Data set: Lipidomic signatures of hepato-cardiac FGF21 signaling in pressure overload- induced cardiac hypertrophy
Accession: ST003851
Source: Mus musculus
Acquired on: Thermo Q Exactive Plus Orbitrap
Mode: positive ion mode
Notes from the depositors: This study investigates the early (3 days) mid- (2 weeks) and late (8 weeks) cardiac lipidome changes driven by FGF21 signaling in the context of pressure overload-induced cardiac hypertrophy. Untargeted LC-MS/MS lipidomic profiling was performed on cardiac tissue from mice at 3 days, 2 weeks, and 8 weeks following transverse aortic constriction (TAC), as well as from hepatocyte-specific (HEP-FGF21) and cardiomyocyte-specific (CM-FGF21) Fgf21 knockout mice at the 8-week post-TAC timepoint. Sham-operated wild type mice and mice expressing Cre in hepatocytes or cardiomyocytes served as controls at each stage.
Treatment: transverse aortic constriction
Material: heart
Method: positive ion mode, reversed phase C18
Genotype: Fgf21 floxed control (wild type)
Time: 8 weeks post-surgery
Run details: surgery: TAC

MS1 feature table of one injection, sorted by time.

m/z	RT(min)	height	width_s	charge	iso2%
252.1820	9.13	4.9e5	34	-	-
319.2493	9.13	4.8e5	15	-	-
253.2103	9.13	4.7e5	30	-	-
159.1130	9.13	4.6e5	17	-	-
209.1843	9.16	5.9e5	159	-	-
321.2762	9.16	4.9e5	25	-	-
291.2066	9.22	5.0e5	79	-	-
983.8763	9.28	7.0e5	47	1	-
256.1909	9.28	4.8e5	68	-	-
816.7203	9.32	8.7e5	89	1	-
266.1976	9.32	7.4e5	311	-	-
228.1786	9.32	6.3e5	234	-	-
304.2384	9.32	5.0e5	51	-	-
253.2216	9.35	6.2e5	325	-	-
800.7248	9.38	5.4e5	12	-	-
321.2536	9.38	4.9e5	36	-	-
162.1121	9.41	5.6e5	36	-	-
282.2176	9.41	4.9e5	60	-	-
770.6077	9.44	6.2e5	13	-	-
331.2493	9.51	4.5e5	13	-	-
238.1074	9.60	5.1e5	123	-	-
293.2449	9.60	4.9e5	8	-	-
253.2386	9.63	6.2e5	225	-	-
291.2543	9.63	6.1e5	212	-	-
557.3993	9.63	5.2e5	27	-	-
293.1972	9.63	5.1e5	42	-	-
262.1995	9.63	5.1e5	23	-	-
236.2121	9.63	4.8e5	11	-	-
317.2336	9.63	4.7e5	42	-	-
262.1551	9.63	4.4e5	15	-	-
251.1391	9.67	5.6e5	234	-	-
320.2809	9.67	4.8e5	32	-	-
307.2016	9.67	4.5e5	15	-	-
661.4935	9.70	4.6e5	21	-	-
245.1942	9.70	4.6e5	40	-	-
758.5708	9.76	6.2e5	13	-	-
178.1076	9.76	5.2e5	54	-	-
863.6368	9.79	6.3e5	13	-	-
183.1574	9.79	4.2e5	32	-	-
239.1584	9.82	4.9e5	13	-	-
